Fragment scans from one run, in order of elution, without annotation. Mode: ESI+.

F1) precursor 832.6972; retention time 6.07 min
    [257.1946,266]
    [263.1059,273]
    [268.0995,419]
    [288.9190,513]
    [317.1965,286]
    [353.8362,273]
    [377.1742,286]
    [384.2476,300]
    [391.2214,280]
    [397.2302,300]
    [398.9095,286]
    [419.2263,266]
    [424.9041,260]
    [450.2741,260]
    [452.2395,306]
    [454.2431,286]
    [482.3304,326]
    [504.2122,286]
    [550.2208,266]
    [551.8602,366]
    [577.2457,253]
    [587.6418,253]
    [631.3981,360]
    [648.3634,466]
    [692.3636,260]
    [697.7930,273]
    [718.7724,320]
    [733.4274,313]
    [750.3554,286]
    [753.9952,393]
    [775.9910,253]
    [786.6526,360]
    [827.9584,280]
    [828.4992,413]
    [829.5093,500]
    [830.4670,999]

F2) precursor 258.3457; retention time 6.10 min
    [63.0621,179]
    [71.8983,122]
    [97.1048,130]
    [109.1005,114]
    [115.0549,109]
    [124.1201,130]
    [125.1285,136]
    [127.1464,114]
    [145.1022,166]
    [146.0745,111]
    [149.1348,114]
    [162.9812,133]
    [165.0094,144]
    [167.1582,114]
    [169.1578,109]
    [173.9687,114]
    [176.0560,122]
    [179.9663,136]
    [189.1645,133]
    [191.0104,157]
    [211.1435,136]
    [213.1693,114]
    [213.9718,114]
    [216.1134,149]
    [219.1043,109]
    [240.2671,106]
    [249.1657,138]
    [250.1120,128]
    [250.9359,122]
    [251.8236,176]
    [256.2641,339]
    [256.2999,999]
    [256.8071,106]

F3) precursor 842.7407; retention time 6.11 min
    [226.9549,488]
    [275.1693,500]
    [302.1622,546]
    [309.0562,465]
    [310.1555,535]
    [338.2067,488]
    [344.8105,535]
    [430.9169,442]
    [434.2755,616]
    [439.1546,476]
    [447.2767,535]
    [460.2630,465]
    [529.7799,453]
    [550.1362,523]
    [591.3707,442]
    [601.1849,535]
    [620.3272,558]
    [639.1858,442]
    [647.0522,500]
    [661.3781,813]
    [670.1467,453]
    [673.4086,999]
    [702.8787,558]
    [723.9714,500]
    [732.8695,476]
    [733.7963,488]
    [739.4692,686]
    [757.4695,953]
    [758.4727,488]
    [758.5359,465]
    [770.4905,476]
    [780.9643,523]
    [806.2711,465]
    [812.4581,465]
    [824.3945,511]
    [840.5894,442]

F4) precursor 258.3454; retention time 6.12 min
    [98.0640,75]
    [105.0705,47]
    [109.1027,123]
    [129.0893,59]
    [133.1012,86]
    [140.9501,59]
    [160.9479,66]
    [162.9787,58]
    [165.1245,81]
    [172.8002,61]
    [174.1709,63]
    [179.9690,70]
    [183.9331,69]
    [189.1315,78]
    [189.1675,95]
    [197.9772,89]
    [207.1741,63]
    [213.0387,84]
    [215.0268,61]
    [215.2252,78]
    [219.0961,64]
    [226.0174,88]
    [227.1346,64]
    [227.2335,56]
    [228.1012,80]
    [237.1104,81]
    [238.1225,58]
    [247.1098,58]
    [256.0379,50]
    [256.0756,92]
    [256.2596,166]
    [256.2981,999]

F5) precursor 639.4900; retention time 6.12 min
    [89.0990,259]
    [121.1032,296]
    [135.1156,265]
    [171.1173,241]
    [188.1013,247]
    [206.9922,241]
    [228.1312,241]
    [242.1060,296]
    [254.1910,253]
    [278.7455,259]
    [279.1044,315]
    [282.1710,253]
    [298.1781,277]
    [299.1824,333]
    [357.1914,253]
    [361.2400,401]
    [362.9096,247]
    [364.1432,247]
    [365.1228,265]
    [391.2606,247]
    [421.1875,462]
    [421.2217,376]
    [441.3025,271]
    [444.2062,271]
    [447.1723,999]
    [448.1745,500]
    [449.1811,265]
    [483.8388,327]
    [535.8287,247]
    [540.3363,265]
    [542.2916,284]
    [573.3686,358]
    [597.2936,271]
    [604.3822,277]
    [636.4073,290]
    [637.2609,265]

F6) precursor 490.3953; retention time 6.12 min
    [128.0455,674]
    [142.0580,599]
    [171.0653,612]
    [178.1745,474]
    [194.1139,612]
    [199.0741,737]
    [239.2353,524]
    [251.1264,562]
    [259.1125,512]
    [261.1310,549]
    [267.0937,474]
    [267.1619,712]
    [268.9602,474]
    [277.2195,662]
    [283.1009,512]
    [288.9222,999]
    [297.1166,500]
    [319.1910,562]
    [331.2218,474]
    [364.1995,462]
    [383.1590,350]
    [395.2180,437]
    [401.1865,612]
    [406.1826,537]
    [410.0011,474]
    [419.1813,599]
    [425.2935,474]
    [451.1524,487]
    [458.1654,487]
    [459.2393,462]
    [469.2279,487]
    [471.3163,450]
    [485.0782,437]
    [487.2805,587]
    [487.7067,624]

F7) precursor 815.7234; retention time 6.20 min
    [100.1140,811]
    [107.0852,377]
    [109.0654,386]
    [133.1019,490]
    [193.1230,386]
    [194.9883,405]
    [213.1580,377]
    [224.1371,349]
    [226.9482,405]
    [244.1103,386]
    [248.1464,415]
    [261.1249,339]
    [267.0712,481]
    [303.2012,396]
    [307.1776,424]
    [323.2346,999]
    [374.2279,368]
    [421.2741,339]
    [441.0044,377]
    [445.0038,339]
    [463.9720,453]
    [488.0500,358]
    [493.2816,386]
    [511.3053,339]
    [544.8993,490]
    [600.4202,537]
    [622.7936,330]
    [626.7523,368]
    [713.2197,368]
    [724.3312,415]
    [729.5241,386]
    [780.3428,368]
    [794.4684,349]
    [811.4048,349]
    [812.4197,339]
    [812.5117,339]

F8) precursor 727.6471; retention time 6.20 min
    [120.9859,757]
    [225.0078,596]
    [231.0559,773]
    [265.0978,661]
    [265.1594,564]
    [268.9539,564]
    [305.1097,742]
    [338.1707,564]
    [350.0998,628]
    [354.0721,677]
    [383.2461,661]
    [409.1358,999]
    [428.1712,580]
    [431.2150,693]
    [434.0789,742]
    [484.7457,661]
    [494.2365,661]
    [499.0520,709]
    [504.4404,773]
    [585.2666,580]
    [592.2234,693]
    [594.5402,693]
    [606.9662,677]
    [638.7643,612]
    [658.4247,596]
    [658.5013,628]

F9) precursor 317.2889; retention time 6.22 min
    [74.9811,172]
    [107.0508,233]
    [140.9809,237]
    [148.1163,164]
    [198.9536,220]
    [201.1628,181]
    [205.1957,177]
    [215.9967,224]
    [237.0310,202]
    [239.1494,177]
    [245.2245,194]
    [247.1601,181]
    [255.0485,198]
    [258.2871,228]
    [269.1823,250]
    [270.9153,159]
    [273.1830,168]
    [275.8929,172]
    [276.0119,241]
    [277.9491,177]
    [278.1216,211]
    [279.1545,237]
    [283.9521,168]
    [285.1403,181]
    [286.1693,164]
    [294.9226,258]
    [297.0552,168]
    [302.1349,164]
    [309.1930,189]
    [315.1560,198]
    [315.1917,375]
    [315.2267,999]

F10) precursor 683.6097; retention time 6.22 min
    [136.0773,622]
    [156.0808,639]
    [191.1455,917]
    [231.1103,655]
    [243.1413,639]
    [246.1195,786]
    [248.1339,819]
    [255.1756,573]
    [278.8887,786]
    [288.9461,999]
    [289.9142,622]
    [303.1457,655]
    [315.1764,655]
    [317.1718,754]
    [322.7059,819]
    [352.8937,573]
    [357.1660,606]
    [368.1558,737]
    [386.9514,671]
    [436.8400,754]
    [486.8112,737]
    [503.1987,573]
    [545.8425,639]
    [570.8104,721]
    [572.0042,704]
    [575.2542,688]
    [614.1194,573]
    [617.4027,606]
    [620.9725,622]
    [622.7835,606]
    [646.0817,835]
    [670.3383,573]
    [681.2001,573]

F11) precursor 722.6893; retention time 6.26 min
    [107.0816,697]
    [133.0909,863]
    [147.9950,757]
    [167.1042,621]
    [169.0233,787]
    [171.0132,742]
    [226.9503,590]
    [259.0421,606]
    [260.9317,636]
    [295.0247,999]
    [296.1673,712]
    [333.1833,666]
    [358.0928,833]
    [363.2280,545]
    [371.1545,606]
    [374.0119,697]
    [379.9069,606]
    [430.9129,727]
    [435.2233,545]
    [437.1431,894]
    [443.2714,833]
    [457.1395,606]
    [457.2373,545]
    [473.2447,697]
    [540.7728,606]
    [569.1329,560]
    [569.6361,606]
    [579.3410,560]
    [598.2664,651]
    [601.7023,606]
    [610.7162,575]
    [628.9003,651]
    [652.0930,666]
    [694.8889,621]
    [701.4184,560]
    [708.6934,863]

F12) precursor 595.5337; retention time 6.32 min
    [234.0142,458]
    [235.9998,427]
    [246.1009,406]
    [264.9327,406]
    [269.0878,458]
    [292.8999,406]
    [299.2782,385]
    [301.1433,552]
    [302.1351,375]
    [315.1518,469]
    [317.1184,687]
    [317.2393,406]
    [318.1139,489]
    [319.1630,364]
    [319.2270,385]
    [320.2601,999]
    [347.1649,375]
    [367.2042,406]
    [380.2877,406]
    [388.8718,395]
    [430.8805,375]
    [490.1315,458]
    [501.2771,416]
    [509.2740,354]
    [517.0262,395]
    [529.3596,458]
    [549.8151,458]
    [578.1414,323]
    [582.3149,364]
    [592.3857,531]
    [592.4851,395]
    [593.9631,479]

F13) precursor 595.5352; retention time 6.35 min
    [170.0910,310]
    [170.9588,236]
    [194.9939,261]
    [211.1496,292]
    [230.9772,248]
    [243.1258,223]
    [246.1039,329]
    [256.9490,230]
    [261.0445,304]
    [263.0221,279]
    [282.9873,230]
    [287.1496,496]
    [301.1373,205]
    [311.1589,223]
    [315.1588,217]
    [316.8105,254]
    [317.1155,999]
    [318.1187,726]
    [318.2322,273]
    [319.1273,335]
    [319.2182,403]
    [320.2502,726]
    [321.1566,217]
    [321.2386,279]
    [336.1758,366]
    [337.1104,267]
    [347.1588,273]
    [394.8783,248]
    [397.6667,248]
    [415.3084,248]
    [460.7931,217]
    [509.2711,310]
    [593.1534,304]
    [593.2090,273]

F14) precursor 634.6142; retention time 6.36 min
    [121.0669,414]
    [147.0865,474]
    [159.9676,525]
    [163.1110,454]
    [163.9048,555]
    [174.0293,393]
    [175.1519,393]
    [195.0633,505]
    [199.0939,424]
    [214.1380,384]
    [220.9285,454]
    [221.1326,404]
    [247.2039,404]
    [261.1313,444]
    [265.1723,384]
    [291.2347,676]
    [292.6989,384]
    [301.1449,393]
    [314.8798,404]
    [335.2498,414]
    [354.2199,414]
    [356.2732,404]
    [357.1789,535]
    [358.1987,545]
    [359.1709,384]
    [361.1858,666]
    [491.2861,454]
    [498.9119,484]
    [520.2750,434]
    [567.2743,474]
    [604.3806,393]
    [605.1880,535]
    [610.3286,404]
    [617.4308,999]
    [621.3840,393]
    [631.3683,535]

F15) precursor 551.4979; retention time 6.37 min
    [127.0344,385]
    [128.9545,421]
    [154.0096,449]
    [155.0732,577]
    [169.0804,504]
    [184.1087,449]
    [192.9487,366]
    [199.0265,348]
    [205.1387,412]
    [215.0824,403]
    [247.1569,385]
    [248.2372,385]
    [271.3149,376]
    [274.1408,339]
    [275.1036,403]
    [275.1597,412]
    [277.1783,330]
    [279.0647,366]
    [283.2685,348]
    [287.1558,376]
    [288.9190,348]
    [301.1419,999]
    [302.1571,357]
    [334.8709,431]
    [357.2164,568]
    [373.2430,330]
    [398.9174,440]
    [424.9082,348]
    [459.9946,403]
    [461.0706,339]
    [465.2499,651]
    [515.4843,403]
    [518.1893,357]
    [528.4990,421]
    [530.1378,394]
    [549.2151,641]

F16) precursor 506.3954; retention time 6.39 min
    [133.0789,266]
    [137.1353,197]
    [138.0998,213]
    [147.0719,201]
    [150.0902,221]
    [154.0836,192]
    [164.1059,999]
    [165.1088,368]
    [166.0889,336]
    [171.0654,242]
    [187.0658,213]
    [192.0983,942]
    [193.1023,233]
    [211.1234,209]
    [228.1343,225]
    [243.1183,229]
    [254.1435,258]
    [263.1284,201]
    [288.3341,205]
    [301.1422,278]
    [309.2803,188]
    [368.9348,201]
    [381.1930,217]
    [406.8568,233]
    [423.6786,197]
    [426.2586,393]
    [435.2418,332]
    [440.1222,201]
    [448.3020,250]
    [456.1151,242]
    [466.4737,258]
    [470.2798,217]
    [478.2771,364]
    [483.5808,242]
    [504.2496,209]
    [506.4018,205]

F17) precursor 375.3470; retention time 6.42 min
    [143.0889,429]
    [158.9274,420]
    [221.9410,336]
    [234.0262,345]
    [251.1107,485]
    [257.2217,336]
    [270.1232,373]
    [295.1856,448]
    [299.8669,327]
    [301.1426,999]
    [304.1476,401]
    [309.9140,429]
    [331.2204,401]
    [335.1986,373]
    [340.1749,383]
    [342.1742,364]
    [353.9110,336]
    [355.3235,327]
    [373.2033,411]
    [373.2391,803]
    [373.2661,373]

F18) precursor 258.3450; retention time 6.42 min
    [123.0783,377]
    [133.1041,447]
    [147.0840,429]
    [150.0159,342]
    [156.1106,342]
    [161.1424,491]
    [181.0705,552]
    [197.0189,324]
    [206.0944,438]
    [217.9915,395]
    [219.0957,596]
    [237.0125,351]
    [241.0824,491]
    [241.1380,482]
    [256.2637,412]
    [256.2981,999]

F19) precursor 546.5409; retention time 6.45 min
    [129.9869,597]
    [148.1214,507]
    [159.1156,716]
    [163.1160,656]
    [177.1085,552]
    [180.9608,895]
    [251.1047,745]
    [256.1299,701]
    [257.1307,537]
    [287.1427,567]
    [304.1544,775]
    [325.1839,552]
    [334.1321,552]
    [353.2188,626]
    [403.2390,492]
    [411.1664,537]
    [423.3059,522]
    [425.2117,597]
    [429.1431,671]
    [434.9081,716]
    [497.1555,626]
    [508.1694,522]
    [514.2562,552]
    [518.8280,850]
    [522.3872,626]
    [529.3731,999]
    [530.3813,432]

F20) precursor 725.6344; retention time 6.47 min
    [161.0944,175]
    [173.0907,153]
    [182.0409,209]
    [226.9543,283]
    [234.1251,194]
    [241.1966,157]
    [313.1620,171]
    [315.9183,171]
    [327.0162,145]
    [336.2630,145]
    [352.0790,164]
    [356.1827,272]
    [375.1441,160]
    [375.2587,175]
    [376.2527,171]
    [383.1132,235]
    [385.2504,168]
    [412.8706,145]
    [420.1880,164]
    [423.1625,160]
    [433.2001,175]
    [444.0342,157]
    [498.2339,149]
    [516.3110,157]
    [562.8845,164]
    [577.3218,149]
    [604.2430,186]
    [611.3262,149]
    [612.3610,999]
    [613.2316,190]
    [613.3646,280]
    [630.9178,190]
    [635.2634,153]
    [681.7292,160]
    [693.4840,149]
    [713.3040,194]

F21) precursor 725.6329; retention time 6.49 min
    [70.9516,77]
    [123.0077,89]
    [152.9545,84]
    [157.1140,79]
    [165.1297,102]
    [177.0131,73]
    [189.0959,79]
    [200.9510,81]
    [220.0935,74]
    [226.9506,103]
    [234.1052,111]
    [238.1011,85]
    [264.1363,76]
    [267.1230,74]
    [280.9957,71]
    [289.1608,76]
    [295.8867,71]
    [307.1529,76]
    [338.8549,71]
    [375.2504,163]
    [384.2412,82]
    [430.1617,84]
    [440.2104,89]
    [448.1864,84]
    [491.3739,73]
    [505.2625,73]
    [515.3113,127]
    [546.8605,73]
    [558.0846,84]
    [598.3152,85]
    [598.3508,145]
    [612.3608,999]
    [613.3636,287]
    [614.4691,76]
    [637.1957,77]
    [663.3141,81]

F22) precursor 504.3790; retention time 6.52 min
    [152.1436,481]
    [155.0682,327]
    [171.0627,500]
    [188.0598,382]
    [190.9612,372]
    [192.0973,345]
    [225.1002,318]
    [235.1263,454]
    [243.1165,999]
    [243.1537,472]
    [244.1196,318]
    [245.1372,354]
    [255.0675,363]
    [259.1127,363]
    [268.0800,327]
    [287.1394,345]
    [333.1509,354]
    [334.7726,327]
    [339.1225,382]
    [339.8961,382]
    [365.8648,345]
    [383.1992,354]
    [396.1207,445]
    [404.8567,345]
    [407.1499,327]
    [426.2916,345]
    [438.1967,327]
    [438.6508,427]
    [441.1212,500]
    [459.2012,327]
    [461.4980,363]
    [466.2375,436]
    [473.2061,336]
    [485.3503,363]
    [496.1979,382]
    [499.1141,409]

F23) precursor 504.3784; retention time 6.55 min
    [143.0223,506]
    [143.0842,519]
    [163.0754,679]
    [164.1086,493]
    [196.0510,746]
    [220.0716,493]
    [231.0679,546]
    [233.2203,586]
    [252.1113,679]
    [252.1555,626]
    [287.2911,586]
    [341.6518,506]
    [343.1834,506]
    [354.9037,493]
    [397.1668,999]
    [417.9115,480]
    [432.8650,560]
    [433.1879,360]
    [443.7411,746]
    [445.2345,480]
    [457.8548,466]
    [459.2012,573]
    [471.3511,586]
    [477.1617,466]
    [485.3665,653]
    [489.3119,653]
    [498.2520,480]
    [502.3895,506]

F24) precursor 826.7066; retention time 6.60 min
    [180.1373,531]
    [200.1452,455]
    [211.0974,455]
    [226.9573,695]
    [265.9601,759]
    [289.1049,506]
    [301.1810,670]
    [304.1579,632]
    [341.1700,657]
    [346.2717,569]
    [375.2459,468]
    [420.1882,531]
    [425.6754,772]
    [440.2693,708]
    [448.2522,607]
    [470.2199,468]
    [480.3048,481]
    [493.1000,468]
    [527.2880,481]
    [536.8196,569]
    [559.2181,506]
    [595.7387,683]
    [678.1496,569]
    [688.4077,493]
    [704.3811,531]
    [707.4343,999]
    [726.4313,493]
    [758.8380,468]
    [764.4903,936]
    [765.5286,506]
    [766.6024,493]
    [781.0428,493]
    [782.0552,556]
    [808.4803,796]
    [809.4953,645]
    [823.0076,493]

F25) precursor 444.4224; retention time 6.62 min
    [107.9626,279]
    [121.0340,253]
    [128.9273,266]
    [165.1220,279]
    [191.0655,285]
    [192.1838,260]
    [193.1172,260]
    [226.9517,292]
    [253.0724,253]
    [294.2018,338]
    [313.1976,285]
    [313.2222,370]
    [315.1584,240]
    [325.2268,247]
    [331.1907,253]
    [331.2194,279]
    [347.1756,266]
    [355.0909,305]
    [359.9893,324]
    [364.1919,253]
    [369.0149,376]
    [371.0626,324]
    [375.1441,260]
    [375.2462,999]
    [375.4178,240]
    [377.2513,273]
    [384.2630,318]
    [402.1678,240]
    [403.8001,312]
    [409.6869,292]
    [411.6788,266]
    [419.1771,266]
    [425.1499,279]
    [441.1543,240]
    [441.2905,402]
    [441.7671,338]

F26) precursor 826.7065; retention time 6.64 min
    [147.0260,398]
    [194.1167,336]
    [226.9541,429]
    [288.1563,531]
    [401.2334,687]
    [404.2408,359]
    [448.2465,445]
    [579.3364,788]
    [628.8755,367]
    [634.0905,383]
    [650.9150,375]
    [663.8369,351]
    [688.2752,383]
    [689.3935,710]
    [692.7874,398]
    [704.3912,695]
    [705.3758,546]
    [707.4344,804]
    [708.4322,843]
    [714.0323,414]
    [725.4507,461]
    [733.6889,406]
    [748.2581,390]
    [748.9114,476]
    [751.6910,343]
    [760.3568,351]
    [764.5041,375]
    [765.4833,999]
    [772.3534,406]
    [782.4705,484]
    [783.4666,343]
    [806.8084,375]
    [808.4738,695]
    [809.4794,796]
    [824.2954,343]
    [824.4521,523]

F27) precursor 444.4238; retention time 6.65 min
    [159.0051,560]
    [211.1494,560]
    [244.1412,575]
    [286.1859,605]
    [288.9222,560]
    [296.9590,545]
    [315.2292,711]
    [331.1780,833]
    [331.2215,923]
    [367.9493,651]
    [375.2422,999]
    [376.1391,787]
    [385.2778,560]
    [397.2181,863]
    [400.2615,833]
    [400.9904,560]
    [412.2685,575]
    [414.2828,560]
    [441.7815,757]
    [442.2375,530]

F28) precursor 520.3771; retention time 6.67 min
    [117.9931,574]
    [158.9650,537]
    [190.0575,500]
    [195.1437,724]
    [226.9487,462]
    [243.0946,512]
    [251.0034,550]
    [301.1464,587]
    [318.9351,450]
    [339.6908,649]
    [355.1996,512]
    [363.1902,450]
    [365.8722,512]
    [384.9888,599]
    [441.1501,525]
    [460.2290,562]
    [465.3268,500]
    [485.3675,612]
    [498.5005,587]
    [501.0002,525]
    [501.1071,500]
    [508.2096,512]
    [517.3152,587]
    [517.3585,999]
    [518.3687,462]

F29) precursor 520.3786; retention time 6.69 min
    [107.1331,378]
    [132.0183,378]
    [157.0991,378]
    [185.1360,336]
    [204.0884,386]
    [209.1592,428]
    [210.1171,411]
    [231.1132,361]
    [232.1216,386]
    [242.0318,336]
    [250.0430,386]
    [251.0130,428]
    [251.0918,336]
    [293.9255,353]
    [299.1988,361]
    [313.2823,453]
    [314.1245,420]
    [319.1449,378]
    [366.2188,437]
    [417.1309,344]
    [418.2247,336]
    [422.8149,411]
    [435.0410,344]
    [441.1177,428]
    [441.2925,369]
    [472.6782,344]
    [473.3316,386]
    [474.8652,386]
    [479.3155,378]
    [481.1286,344]
    [495.2498,428]
    [507.4879,361]
    [517.2521,386]
    [517.3707,831]
    [517.4603,353]
    [518.3724,999]

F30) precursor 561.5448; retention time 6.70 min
    [116.0517,398]
    [135.0881,601]
    [137.0515,510]
    [193.1920,408]
    [214.9131,448]
    [220.9343,591]
    [225.1927,632]
    [226.9593,530]
    [267.1426,377]
    [269.1953,387]
    [270.3153,448]
    [273.1401,387]
    [287.1360,377]
    [291.1656,398]
    [293.1415,448]
    [293.2164,387]
    [295.2301,418]
    [320.2513,428]
    [328.0174,612]
    [346.8644,438]
    [356.9118,785]
    [405.2379,999]
    [418.8353,469]
    [422.1769,489]
    [425.1215,489]
    [437.1975,479]
    [447.1509,377]
    [447.7654,428]
    [511.6245,438]
    [515.2900,418]
    [522.1964,398]
    [528.0278,408]
    [528.4989,387]
    [545.0988,387]
    [558.7572,500]
    [559.2973,469]

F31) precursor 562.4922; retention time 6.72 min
    [174.9358,487]
    [209.0987,549]
    [233.1380,549]
    [259.1317,537]
    [263.0960,549]
    [263.1541,637]
    [270.3143,512]
    [283.1611,599]
    [288.9250,824]
    [309.2137,512]
    [327.9344,649]
    [328.1974,512]
    [335.8216,649]
    [344.0425,599]
    [350.7027,612]
    [357.1597,574]
    [360.1856,562]
    [393.0848,537]
    [398.9608,574]
    [404.8563,587]
    [406.2588,587]
    [431.1484,674]
    [449.2653,637]
    [452.2476,512]
    [468.2457,549]
    [477.1613,599]
    [487.1224,524]
    [497.3283,512]
    [509.3854,500]
    [512.1554,537]
    [514.3055,599]
    [519.9886,524]
    [528.9973,724]
    [534.3559,936]
    [549.7537,587]
    [560.3741,999]

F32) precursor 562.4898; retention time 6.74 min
    [109.1047,421]
    [122.1001,450]
    [161.0539,509]
    [194.0750,509]
    [210.1515,421]
    [214.9334,421]
    [223.0865,421]
    [237.1195,500]
    [239.9405,470]
    [240.9247,450]
    [245.9507,450]
    [257.0922,441]
    [259.1285,480]
    [280.2024,529]
    [286.3103,470]
    [288.9165,431]
    [289.1318,460]
    [290.9311,803]
    [293.1780,999]
    [294.9256,480]
    [298.9130,490]
    [316.0173,500]
    [333.1833,421]
    [341.0596,480]
    [353.2132,421]
    [356.9341,490]
    [405.2398,549]
    [409.8479,480]
    [432.2314,519]
    [492.8700,666]
    [499.1758,441]
    [519.4804,500]
    [523.5608,637]
    [534.3328,441]
    [560.2236,607]
    [560.6301,490]

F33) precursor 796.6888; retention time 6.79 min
    [101.0020,333]
    [133.0997,325]
    [161.1376,341]
    [183.1032,400]
    [211.2075,375]
    [223.1285,366]
    [226.9490,999]
    [306.1812,366]
    [359.9219,391]
    [376.2555,333]
    [381.2779,350]
    [399.2954,308]
    [409.2648,400]
    [425.2081,350]
    [429.2219,358]
    [450.7476,317]
    [471.2263,358]
    [492.2262,317]
    [508.3046,333]
    [583.1845,341]
    [616.0444,325]
    [623.7874,433]
    [641.4075,358]
    [657.3228,317]
    [669.3827,766]
    [670.3903,833]
    [683.4614,366]
    [698.4088,383]
    [701.2195,366]
    [703.7350,358]
    [732.7573,341]
    [756.4620,366]
    [783.3253,433]
    [792.2887,341]
    [792.3279,366]
    [794.5529,358]

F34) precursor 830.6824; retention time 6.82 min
    [226.9490,487]
    [286.1021,243]
    [288.1576,636]
    [289.1526,303]
    [313.1698,293]
    [353.1385,303]
    [452.2126,626]
    [452.2991,273]
    [453.2148,378]
    [538.2502,293]
    [551.2951,263]
    [552.2675,278]
    [553.3011,258]
    [559.4822,263]
    [560.8639,333]
    [562.3331,373]
    [638.3522,253]
    [646.3440,999]
    [647.3527,532]
    [651.3436,338]
    [667.2203,253]
    [692.3611,447]
    [708.3507,686]
    [709.3607,412]
    [710.3587,333]
    [713.3897,910]
    [714.4030,442]
    [715.3925,328]
    [719.5519,268]
    [731.3992,959]
    [732.4008,273]
    [734.4116,482]
    [771.9341,288]
    [826.4915,755]
    [827.4925,278]
    [827.5114,278]

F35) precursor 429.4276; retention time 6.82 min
    [61.0435,711]
    [159.1182,520]
    [166.9399,561]
    [183.0332,657]
    [219.0635,999]
    [226.9568,739]
    [251.1772,520]
    [255.0645,629]
    [256.0823,684]
    [257.9356,602]
    [267.2306,602]
    [284.2205,492]
    [287.2812,479]
    [288.9226,643]
    [306.8639,575]
    [311.1765,629]
    [318.9000,479]
    [319.0670,547]
    [344.1980,492]
    [345.3581,616]
    [346.2017,547]
    [350.8970,575]
    [352.9238,506]
    [354.1883,602]
    [359.2163,506]
    [363.0996,575]
    [375.3528,533]
    [387.1731,711]
    [391.0565,752]
    [411.3040,547]
    [426.2302,533]

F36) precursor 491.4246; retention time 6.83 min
    [105.0694,886]
    [169.0417,773]
    [183.0601,905]
    [190.8678,943]
    [235.0929,829]
    [243.0670,924]
    [270.3164,773]
    [288.9274,471]
    [289.9245,811]
    [330.9757,660]
    [379.2485,660]
    [406.1631,811]
    [419.1778,754]
    [442.1962,943]
    [444.1984,999]
    [457.2253,773]
    [488.3271,735]
    [489.3372,792]

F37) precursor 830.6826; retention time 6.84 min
    [49.0701,157]
    [204.0374,129]
    [255.3156,165]
    [269.1955,140]
    [288.9272,140]
    [353.1481,228]
    [382.4364,157]
    [401.2339,129]
    [452.2191,564]
    [453.2195,391]
    [470.2292,275]
    [471.2195,217]
    [530.2802,138]
    [583.3098,209]
    [591.2783,209]
    [594.2979,157]
    [610.3021,138]
    [611.2631,146]
    [622.4412,157]
    [646.3464,941]
    [647.3500,319]
    [651.3301,190]
    [653.3517,160]
    [685.4014,201]
    [692.3616,314]
    [708.3553,330]
    [709.3627,138]
    [713.3857,999]
    [714.3923,173]
    [715.3807,231]
    [716.4011,270]
    [731.3990,402]
    [732.4036,504]
    [734.4036,171]
    [737.2848,143]
    [827.4980,160]

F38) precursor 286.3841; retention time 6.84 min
    [93.9334,306]
    [105.0694,261]
    [117.0679,216]
    [131.0850,186]
    [133.0928,316]
    [141.1606,226]
    [161.0946,226]
    [175.1467,181]
    [178.1614,231]
    [178.9670,261]
    [187.1477,206]
    [188.0852,246]
    [189.0962,206]
    [194.0809,261]
    [195.0912,391]
    [203.1091,236]
    [207.0955,362]
    [208.0932,201]
    [209.1084,231]
    [210.1132,266]
    [212.0961,181]
    [216.9981,231]
    [217.1153,221]
    [218.1250,276]
    [223.1255,618]
    [224.1291,537]
    [224.2027,186]
    [237.1383,191]
    [243.1725,201]
    [245.1390,286]
    [254.1375,999]
    [260.0939,191]
    [261.1490,793]
    [271.2332,296]
    [284.2962,321]
    [284.3305,246]

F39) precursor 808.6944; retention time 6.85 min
    [161.1274,164]
    [182.1298,132]
    [184.1520,121]
    [186.1012,123]
    [204.9280,123]
    [216.1314,121]
    [220.1705,138]
    [228.1011,164]
    [230.9047,106]
    [238.1751,118]
    [262.1410,500]
    [262.9189,138]
    [276.9649,135]
    [299.1956,121]
    [331.1995,999]
    [332.2063,278]
    [347.1946,106]
    [359.1913,273]
    [416.2498,129]
    [423.2982,129]
    [430.9095,235]
    [438.3052,123]
    [444.0055,123]
    [444.2501,465]
    [445.2558,201]
    [445.2906,112]
    [446.2443,109]
    [509.5748,115]
    [543.3071,155]
    [551.7717,109]
    [561.3145,109]
    [587.1696,144]
    [711.4303,158]
    [764.0766,112]
    [780.4876,167]
    [805.4622,109]

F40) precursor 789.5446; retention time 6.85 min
    [161.0618,241]
    [213.0447,176]
    [226.9507,256]
    [234.1079,226]
    [271.1283,221]
    [288.9158,196]
    [333.1257,216]
    [347.2103,216]
    [348.2037,221]
    [359.2352,186]
    [376.6569,221]
    [403.2292,266]
    [427.1673,216]
    [453.0950,186]
    [476.7970,176]
    [479.3246,201]
    [490.2651,221]
    [499.1722,236]
    [505.3391,191]
    [523.2703,236]
    [611.4255,216]
    [634.7628,181]
    [641.7147,186]
    [648.2585,241]
    [654.4690,341]
    [671.9210,191]
    [676.2578,999]
    [677.2642,276]
    [678.2480,728]
    [678.3368,251]
    [679.2564,326]
    [680.7383,176]
    [691.2797,316]
    [697.3940,226]
    [746.0183,211]
    [764.3406,181]

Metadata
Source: Cyanobacteria
Instrument: maXis
Study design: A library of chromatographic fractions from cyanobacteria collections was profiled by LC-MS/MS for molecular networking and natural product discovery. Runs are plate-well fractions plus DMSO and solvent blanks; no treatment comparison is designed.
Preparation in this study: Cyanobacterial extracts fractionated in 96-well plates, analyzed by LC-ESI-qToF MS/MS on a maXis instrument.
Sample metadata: method: LC-ESI-qToF MS/MS, maXis
Title: Cyanobacteria
MassIVE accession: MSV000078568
